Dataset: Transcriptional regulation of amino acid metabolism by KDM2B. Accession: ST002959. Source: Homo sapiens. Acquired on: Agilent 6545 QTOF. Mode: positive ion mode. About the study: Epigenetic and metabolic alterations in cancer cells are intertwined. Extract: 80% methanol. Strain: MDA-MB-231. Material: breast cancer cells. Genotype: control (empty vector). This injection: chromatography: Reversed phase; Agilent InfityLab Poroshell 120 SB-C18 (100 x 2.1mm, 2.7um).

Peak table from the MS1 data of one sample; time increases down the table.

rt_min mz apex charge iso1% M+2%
14.54 370.2573 2.7e5 - - -
14.54 127.0387 2.1e5 - - -
14.54 331.1163 1.8e5 - - -
14.55 288.1949 2.4e5 - - -
14.55 407.1120 1.7e5 - - -
14.55 250.1793 1.7e5 - - -
14.56 350.0775 2.7e5 1 19 -
14.56 437.0308 2.7e5 - - -
14.56 233.1527 2.3e5 - - -
14.56 227.1996 1.9e5 - - -
14.59 271.2258 4.5e5 - - -
14.59 302.2677 1.7e5 - - -
14.60 220.2054 5.1e5 - - -
14.60 478.2647 4.4e5 1 30 -
14.60 153.1270 1.8e5 - - -
14.60 183.1737 1.8e5 - - -
14.61 310.1997 1.4e6 1 20 -
14.61 282.2055 3.8e5 - - -
14.61 245.1741 3.3e5 - - -
14.61 443.1116 2.9e5 1 32 -
14.61 265.1792 2.5e5 - - -
14.61 338.2321 2.0e5 - - -
14.62 259.1896 3.5e5 - - -
14.62 286.2365 1.9e5 - - -
14.62 318.2264 1.6e5 - - -
14.63 375.3001 3.5e5 - - -
14.63 154.0496 2.2e5 - - -
14.64 239.2108 3.8e5 - - -
14.64 261.1793 2.8e5 - - -
14.64 279.1580 1.5e5 - - -
14.66 296.2194 2.5e5 - - -
14.66 210.1849 2.4e5 - - -
14.66 267.2672 2.3e5 1 22 -
14.66 227.2109 2.1e5 - - -
14.66 347.3260 1.6e5 - - -
14.67 173.0282 1.9e5 - - -
14.67 221.1531 1.8e5 - - -
14.68 256.2261 3.2e5 - - -
14.68 336.1042 3.2e5 1 25 -
14.69 442.2788 8.3e5 1 23 -
14.69 326.2320 1.6e5 - - -
14.70 233.1895 1.3e6 1 18 -
14.70 355.1485 6.4e5 1 19 -
14.70 309.2047 5.7e5 - - -
14.70 399.1202 3.1e5 1 31 -
14.70 315.2520 2.3e5 - - -
14.70 372.1752 1.9e5 - - -
14.71 430.8875 9.5e5 1 10 79
14.71 447.9141 8.6e5 1 10 73
14.71 428.8903 5.2e5 - - -
14.71 445.9159 4.3e5 - - -
14.71 434.8808 3.3e5 - - -
14.71 236.2213 3.1e5 - - -
14.71 451.9078 2.7e5 - - -
14.71 274.2729 2.7e5 - - -
14.71 475.9443 2.4e5 - - -
14.71 477.9423 2.1e5 - - -
14.71 279.2310 1.7e5 - - -
14.73 257.2101 1.2e6 - - -
14.73 243.1946 1.0e6 - - -
14.73 219.1949 3.3e5 - - -
14.73 263.1997 1.6e5 - - -
14.73 332.2784 1.5e5 - - -
14.74 311.2321 4.7e5 1 17 -
14.74 260.2215 4.3e5 1 15 -
14.74 288.2527 2.5e5 - - -
14.74 255.1945 1.7e5 - - -
14.74 606.3480 1.7e5 - - -
14.74 295.2257 1.6e5 - - -
14.75 306.1617 2.2e5 - - -
14.75 153.1270 2.1e5 - - -
14.75 191.1790 2.1e5 - - -
14.75 197.1896 1.9e5 - - -
14.75 209.1892 1.7e5 - - -
14.78 271.1318 1.1e6 1 18 -
14.78 294.2060 9.1e5 - - -
14.78 299.2206 3.4e5 - - -
14.78 302.2316 3.2e5 1 18 -
14.78 221.1165 2.8e5 - - -
14.78 322.2369 2.1e5 - - -
14.80 262.2006 6.7e5 - - -
14.80 285.2056 4.7e5 - - -
14.80 289.0851 3.0e5 - - -
14.81 376.2689 4.9e5 1 21 -
14.81 310.2006 4.0e5 - - -
14.82 211.1687 6.1e5 1 14 -
14.82 267.1947 4.7e5 - - -
14.82 320.2424 3.0e5 - - -
14.82 359.2415 2.6e5 - - -
14.82 114.0549 2.1e5 - - -
14.84 335.1952 3.9e5 1 28 -
14.84 352.2218 3.5e5 - - -
14.84 272.2573 2.7e5 - - -
14.84 380.2530 1.6e5 - - -
14.86 483.1427 1.3e6 1 29 6
14.86 287.2206 5.6e5 - - -
14.86 259.1896 2.5e5 - - -
14.86 142.1587 1.7e5 - - -
14.86 348.2736 1.5e5 - - -
14.87 276.2161 5.0e5 - - -
14.87 163.9871 4.9e5 - - -
14.87 273.2054 2.3e5 - - -
14.87 324.2155 2.2e5 - - -
14.87 181.1583 1.6e5 - - -
14.88 269.2580 4.6e5 - - -
14.88 297.2412 3.4e5 1 19 -
14.89 322.2000 2.0e5 1 24 -
14.93 291.1948 2.9e5 - - -
14.93 302.1381 2.2e5 - - -
14.93 127.0725 1.8e5 - - -
14.94 354.2835 3.7e5 - - -
14.94 127.0387 1.6e5 - - -
14.94 197.1529 1.5e5 - - -
14.97 240.2315 3.5e5 - - -
14.97 272.2210 2.8e5 - - -
14.98 236.0734 5.3e5 - - -
14.98 421.1269 3.6e5 1 24 -
14.98 163.1326 2.0e5 - - -
15.00 277.1791 1.5e6 1 18 -
15.00 161.0956 1.4e6 1 10 -
15.00 203.1059 9.7e5 1 13 -
15.00 294.2057 8.6e5 - - -
15.00 221.1166 7.5e5 - - -
15.00 322.2370 3.7e5 1 21 -
15.00 238.1433 2.5e5 - - -
15.00 256.2991 1.7e5 - - -
15.01 239.2109 1.2e6 - - -
15.01 293.1737 3.5e5 - - -
15.02 344.1042 1.3e6 1 20 -
15.02 372.1344 1.3e6 1 22 -
15.02 313.2365 4.3e5 - - -
15.02 269.2100 4.1e5 - - -
15.02 295.2260 3.7e5 - - -
15.02 400.1669 2.7e5 - - -
15.03 302.3044 1.2e6 1 19 -
15.03 283.2741 4.2e5 - - -
15.03 332.2782 1.9e5 - - -
15.03 360.1497 1.6e5 - - -
15.03 334.2214 1.5e5 - - -
15.04 358.2942 2.1e5 - - -
15.07 270.2420 4.7e5 - - -
15.07 350.2315 1.7e5 - - -
15.08 470.2742 1.5e6 1 26 -
15.08 305.1736 8.1e5 1 21 -
15.08 322.2001 4.9e5 1 19 -
15.08 498.3043 1.5e5 - - -
15.09 234.1613 1.0e6 - - -
15.09 404.2638 3.6e5 1 26 -
15.09 274.2365 3.1e5 - - -
15.09 336.1036 2.3e5 - - -
15.09 329.1521 2.3e5 - - -
15.10 301.1769 1.1e6 1 20 -
15.10 167.0700 9.6e5 1 10 -
15.10 365.1402 6.1e5 1 20 -
15.10 379.1189 4.6e5 1 21 -
15.10 620.3623 4.4e5 1 34 -
15.10 310.2362 3.2e5 - - -
15.10 363.1466 2.8e5 - - -
15.10 299.2571 1.5e5 - - -
15.11 366.2624 1.9e5 - - -
15.12 223.0629 6.8e5 - - -
15.12 485.1227 2.2e5 - - -
15.14 269.2582 1.5e6 1 19 -
15.15 362.2522 5.0e5 1 22 -
15.15 345.2259 3.7e5 - - -
15.15 483.1430 1.6e5 1 40 -
15.16 286.2367 1.9e5 - - -
15.16 281.2467 1.5e5 - - -
15.17 318.2988 7.9e5 - - -
15.17 285.2411 1.5e5 - - -
15.18 127.0725 1.8e5 - - -
15.19 472.1744 3.8e5 1 35 -
15.19 449.0989 3.8e5 1 25 -
15.19 527.0424 3.2e5 1 32 -
15.19 267.2672 2.3e5 - - -
15.19 853.2247 1.6e5 - - -
15.20 315.0916 1.9e5 - - -
15.22 332.1186 8.2e5 - - -
15.23 297.0817 7.6e5 - - -
15.23 274.2729 2.8e5 1 22 -
15.23 288.2526 2.5e5 - - -
15.23 262.2008 2.5e5 - - -
15.23 333.1177 1.7e5 - - -
15.23 319.2946 1.6e5 - - -
15.24 225.1841 4.8e5 - - -
15.24 316.2833 1.5e5 - - -
15.27 301.1880 1.4e6 - - -
15.27 352.2951 1.3e6 1 16 -
15.27 163.1114 7.8e5 1 12 -
15.27 379.1306 6.6e5 1 16 -
15.27 285.2047 3.1e5 - - -
15.27 374.3402 2.9e5 1 22 -
15.27 302.2317 2.8e5 - - -
15.27 272.2580 2.2e5 - - -
15.27 363.1577 2.1e5 - - -
15.27 197.1895 1.6e5 - - -
15.27 200.1637 1.5e5 - - -
15.29 366.2743 6.8e5 1 22 -
15.29 267.1951 3.3e5 - - -
15.29 317.2675 2.4e5 - - -
15.29 299.2576 1.6e5 - - -
15.29 298.0806 1.6e5 - - -
15.30 291.1945 1.1e6 1 23 -
15.30 191.0849 9.5e5 - - -
15.30 221.1167 9.5e5 1 12 -
15.30 147.0437 2.7e5 - - -
15.30 270.2414 1.6e5 - - -
15.31 297.2887 8.7e5 1 24 -
15.31 536.4771 7.3e5 1 39 -
15.31 294.2420 3.2e5 - - -
15.31 329.3151 2.1e5 - - -
15.32 506.4560 1.7e5 - - -
15.33 273.2052 7.1e5 - - -
15.33 515.5505 4.4e5 1 34 -
15.33 193.1582 2.9e5 - - -
15.33 276.2166 2.6e5 - - -
15.34 216.1951 2.1e5 - - -
15.34 181.1581 1.6e5 - - -
15.35 282.2053 2.5e5 - - -
15.35 288.1949 2.1e5 - - -
15.37 162.9887 7.4e5 - - -
15.37 284.2939 4.1e5 - - -
15.37 153.0049 1.7e5 - - -
15.38 411.1221 3.2e5 1 25 -
15.39 300.2887 2.4e5 - - -
15.40 271.2257 1.4e6 1 18 -
15.40 256.2629 6.2e5 - - -
15.40 143.0698 1.7e5 - - -
15.41 257.2101 1.3e6 - - -
15.41 498.2682 1.1e6 1 26 5
15.41 259.1895 9.2e5 - - -
15.41 274.2364 6.1e5 1 16 -
15.41 302.2676 3.4e5 1 16 -
15.41 526.2999 1.6e5 - - -
15.41 344.2782 1.5e5 - - -
15.43 360.1795 1.2e6 1 20 -
15.43 343.1525 8.8e5 1 23 -
15.43 413.2294 4.2e5 1 20 -
15.43 115.0754 4.1e5 - - -
15.43 388.2101 3.1e5 1 28 -
15.44 163.0747 1.1e6 - - -
15.44 458.1795 9.8e5 1 25 -
15.44 441.1538 1.5e5 - - -
15.45 114.0912 2.5e5 - - -
15.45 83.0859 1.8e5 - - -
15.45 272.2936 1.7e5 - - -
15.46 297.2890 1.3e6 1 20 -
15.46 227.1996 3.9e5 - - -
15.47 311.3050 6.6e5 1 19 -
15.47 362.2893 2.8e5 - - -
15.47 270.2416 1.6e5 - - -
15.48 290.2313 5.6e5 - - -
15.48 287.2206 2.4e5 - - -
15.48 327.2516 2.0e5 - - -
15.48 281.2466 1.8e5 - - -
15.49 221.1532 8.8e5 1 15 -
15.49 301.2361 4.6e5 - - -
15.49 334.2211 1.6e5 - - -
15.51 452.3205 3.1e5 1 26 -
15.51 497.1589 2.2e5 1 42 -
15.51 346.2573 1.9e5 - - -
15.51 198.1848 1.5e5 - - -
15.52 288.2523 1.2e6 1 16 -
15.52 443.1114 4.1e5 1 26 -
15.52 470.1947 1.5e5 - - -
15.53 162.9888 7.3e5 - - -
15.53 426.3197 6.3e5 - - -
15.56 431.3831 7.7e5 1 31 -
15.56 375.2179 5.5e5 1 19 -
15.56 471.1068 3.6e5 1 33 -
15.56 209.1530 3.4e5 - - -
15.56 269.2099 3.3e5 - - -
15.56 417.3473 2.1e5 1 37 -
15.56 111.0804 1.8e5 - - -
15.56 314.2679 1.7e5 - - -
15.56 173.1318 1.5e5 - - -
15.58 243.1944 6.1e5 - - -
15.58 343.1919 1.9e5 - - -
15.58 197.1894 1.5e5 - - -
15.60 301.1397 3.2e5 - - -
15.60 352.2464 3.0e5 - - -
15.61 133.0791 1.0e6 - - -
15.61 286.2365 6.6e5 1 22 -
15.61 315.2519 2.5e5 - - -
15.61 469.1277 1.5e5 - - -
15.62 205.0853 1.2e6 1 13 -
15.62 325.3202 8.2e5 1 22 -
15.62 323.2322 3.8e5 - - -
15.62 215.1819 3.4e5 - - -
15.62 150.0263 3.2e5 - - -
15.63 330.1684 1.4e6 1 20 -
15.63 386.2320 3.8e5 1 36 -
15.63 335.1240 3.6e5 - - -
15.63 316.2833 2.1e5 - - -
15.63 362.2525 1.8e5 - - -
15.65 281.2467 2.0e5 - - -
15.65 334.2936 2.0e5 - - -
15.66 284.2942 3.7e5 - - -
15.67 306.1927 5.7e5 - - -
15.67 251.1383 1.9e5 - - -
15.67 391.1524 1.5e5 - - -
15.68 329.1820 1.4e6 - - -
15.68 407.1256 5.9e5 1 25 -
15.68 264.1952 3.5e5 - - -
15.68 394.2691 2.7e5 - - -
15.68 366.2628 2.6e5 - - -
15.68 380.2420 2.5e5 - - -
15.68 270.2416 1.7e5 - - -
15.70 269.2466 8.1e5 - - -
15.70 286.2731 4.2e5 - - -
15.70 507.1427 3.0e5 1 37 -
15.70 548.2063 1.6e5 1 44 -
15.70 314.3037 1.5e5 - - -
15.72 127.0724 2.3e5 - - -
15.73 289.2360 2.3e5 - - -
15.74 335.2315 2.7e5 - - -
15.74 303.2057 2.5e5 - - -
15.75 469.1273 3.4e5 1 33 -
15.76 281.2938 4.6e5 1 24 -
15.77 241.2155 3.5e5 - - -
15.77 288.2158 3.5e5 - - -
15.79 461.0769 3.6e5 1 34 28
15.79 330.2628 2.8e5 - - -
15.80 261.1838 3.0e5 - - -
15.82 453.3671 2.1e5 1 36 -
15.82 404.3001 2.0e5 - - -
15.82 436.3254 1.8e5 - - -
15.83 275.1056 2.2e5 - - -
15.84 254.2106 2.1e5 - - -
15.84 375.1584 1.7e5 - - -
15.85 364.2943 1.4e6 1 21 -
15.85 323.2324 1.1e6 - - -
15.85 391.1305 8.4e5 1 27 17
15.85 378.2742 7.3e5 1 25 -
15.85 289.1906 6.3e5 - - -
15.85 369.1346 5.8e5 1 17 30
15.85 337.1082 4.9e5 1 20 -
15.85 322.2481 4.5e5 - - -
15.85 163.1114 4.4e5 - - -
15.85 259.1658 4.3e5 - - -
15.85 353.1623 4.2e5 1 20 -
15.85 308.2323 2.9e5 - - -
15.85 350.2796 2.2e5 - - -
15.85 478.3365 1.6e5 - - -
15.85 351.2376 1.5e5 - - -
15.85 329.1609 1.5e5 - - -
15.87 351.1239 3.9e5 1 22 -
15.87 413.2292 2.4e5 - - -
15.87 203.1422 1.9e5 - - -
15.88 293.1737 1.5e6 1 18 -
15.88 326.3774 1.2e6 1 23 -
15.88 382.3150 3.7e5 - - -
15.88 362.2526 2.1e5 - - -
15.90 315.1949 6.4e5 - - -
15.90 267.2672 2.9e5 - - -
15.90 266.2105 2.5e5 - - -
15.90 334.2208 1.9e5 - - -
15.91 360.3611 1.3e6 1 26 -
15.91 330.3359 3.9e5 - - -
15.91 302.2317 3.5e5 - - -
15.91 417.3205 1.8e5 - - -
15.91 342.2995 1.7e5 - - -
15.92 297.2411 5.9e5 1 17 -
15.92 257.2101 4.9e5 - - -
15.92 314.2680 3.2e5 - - -
15.92 260.2215 2.2e5 - - -
15.92 251.1996 2.0e5 - - -
15.94 243.1944 4.5e5 - - -
15.94 254.2296 1.9e5 - - -
15.95 426.3407 3.5e5 - - -
15.95 273.2054 3.4e5 - - -
15.95 287.2206 2.2e5 - - -
15.95 276.2165 2.1e5 - - -
15.95 207.1735 1.5e5 - - -
15.96 280.2095 2.1e5 - - -
15.97 350.3401 5.2e5 1 18 -
15.97 334.2939 2.4e5 - - -
15.98 133.0791 1.3e6 - - -
15.98 225.2206 7.1e5 - - -
15.98 470.3681 3.8e5 1 22 -
15.98 594.1582 3.1e5 1 34 -
15.98 348.2735 2.8e5 1 22 -
15.98 241.2266 2.8e5 - - -
15.99 256.2261 8.8e5 - - -
15.99 253.2158 8.3e5 - - -
15.99 297.2885 7.4e5 1 19 -
15.99 270.2419 3.3e5 - - -
15.99 358.2938 3.2e5 - - -
15.99 357.1710 2.9e5 - - -
16.01 359.2573 1.8e5 - - -
16.02 233.1892 2.5e5 - - -
16.02 439.1527 1.7e5 1 29 -
16.03 199.1799 7.4e5 - - -
16.03 304.2473 6.0e5 1 13 -
16.03 302.2316 5.7e5 - - -
16.03 315.2519 4.6e5 - - -
16.03 346.3307 3.5e5 - - -
16.03 406.1377 2.4e5 1 24 20
16.03 313.3283 2.4e5 - - -
16.03 514.3926 2.4e5 1 26 -
